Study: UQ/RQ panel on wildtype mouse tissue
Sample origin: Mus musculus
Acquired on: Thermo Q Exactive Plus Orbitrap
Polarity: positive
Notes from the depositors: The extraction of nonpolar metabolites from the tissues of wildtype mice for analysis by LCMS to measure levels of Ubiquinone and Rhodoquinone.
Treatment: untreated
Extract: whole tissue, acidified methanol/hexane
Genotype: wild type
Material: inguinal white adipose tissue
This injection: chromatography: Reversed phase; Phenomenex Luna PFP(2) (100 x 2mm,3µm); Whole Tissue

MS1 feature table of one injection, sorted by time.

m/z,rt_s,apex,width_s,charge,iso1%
657.5,569,1.6e4,2,-,-
857.7,569,2.9e4,1,-,-
829.6,569,1.3e4,1,-,-
628.5,570,2.0e4,3,-,-
656.5,570,1.1e4,1,-,-
728.5,570,9.6e3,27,-,-
689.5,570,1.1e4,2,-,-
765.5,570,1.1e4,2,-,-
943.7,570,2.6e4,2,-,-
628.5,570,2.1e4,2,-,-
874.8,570,1.2e4,4,-,-
714.5,570,1.0e4,3,-,-
857.7,570,2.8e4,1,-,-
613.6,570,2.6e4,2,-,-
610.6,570,2.2e4,2,-,-
843.7,570,2.0e4,2,-,-
877.7,570,1.9e4,2,-,-
757.6,570,1.8e4,2,-,-
657.5,570,1.7e4,2,-,-
697.6,570,1.2e4,4,-,-
646.8,570,1.2e4,1,-,-
854.7,570,9.6e3,2,-,-
772.6,570,9.5e3,2,-,-
607.4,570,9.2e3,1,-,-
659.5,571,1.5e4,2,-,-
631.6,571,9.1e3,3,-,-
696.7,571,2.9e4,3,-,-
903.7,571,1.8e4,1,-,-
661.5,571,1.4e4,2,-,-
771.6,571,1.3e4,3,-,-
735.5,571,1.2e4,5,-,-
688.5,571,1.9e4,16,-,-
904.8,571,1.2e4,6,-,-
620.4,571,4.3e4,2,-,-
857.7,571,2.8e4,1,-,-
878.7,571,1.2e4,3,-,-
888.7,571,1.2e4,1,-,-
817.6,571,1.0e4,2,-,-
852.7,571,1.0e4,8,-,-
628.5,572,1.9e4,2,-,-
668.6,572,2.9e4,3,-,-
659.5,572,1.6e4,2,-,-
842.7,572,2.2e4,16,1,77
829.6,572,1.7e4,3,-,-
958.7,572,1.1e4,1,-,-
943.7,572,2.3e4,2,-,-
757.6,572,1.7e4,2,-,-
900.7,572,1.3e4,6,-,-
601.5,572,1.3e4,6,-,-
977.7,572,1.0e4,6,-,-
796.6,572,9.9e3,3,-,-
647.5,572,2.9e4,14,1,25
731.5,572,1.8e4,13,-,-
904.7,572,1.8e4,4,-,-
823.6,572,1.7e4,13,-,-
657.5,572,1.7e4,2,-,-
961.7,572,1.6e4,14,-,-
770.6,572,1.2e4,1,-,-
646.8,572,1.2e4,2,-,-
656.5,572,1.0e4,1,-,-
697.6,572,9.2e3,2,-,-
862.8,572,9.2e3,1,-,-
857.7,573,3.2e4,2,-,-
773.6,573,2.1e4,1,-,-
629.5,573,2.1e4,10,-,-
619.4,573,2.0e4,18,-,-
610.7,573,1.8e4,1,-,-
675.5,573,1.4e4,7,-,-
659.5,573,1.4e4,1,-,-
817.6,573,1.3e4,3,1,78
714.7,573,1.0e4,1,-,-
878.7,573,9.9e3,1,-,-
790.6,573,9.6e3,2,-,-
690.5,573,9.3e3,8,-,-
848.6,573,8.8e3,4,-,-
638.6,573,1.7e4,3,-,-
689.5,573,1.2e4,7,-,-
743.5,573,1.1e4,6,-,-
700.6,573,1.0e4,9,-,-
766.5,573,2.1e4,15,-,-
696.6,573,2.0e4,1,1,45
661.5,573,1.2e4,1,-,-
612.6,573,4.5e4,1,1,47
765.5,573,1.1e4,8,-,-
646.8,574,1.4e4,2,-,-
829.6,574,1.3e4,2,-,-
804.6,574,8.9e3,7,-,-
877.7,574,2.0e4,5,-,-
843.7,574,1.4e4,1,1,81
888.8,574,1.3e4,3,-,-
703.5,574,1.1e4,5,-,-
610.6,574,2.2e4,4,-,-
874.8,574,1.3e4,2,-,-
659.5,574,1.2e4,1,-,-
656.5,574,9.7e3,1,-,-
641.4,574,2.6e4,3,-,-
756.6,574,1.0e4,3,-,-
904.7,574,1.0e4,2,-,-
611.5,574,9.2e3,3,-,-
638.6,575,1.7e4,2,1,38
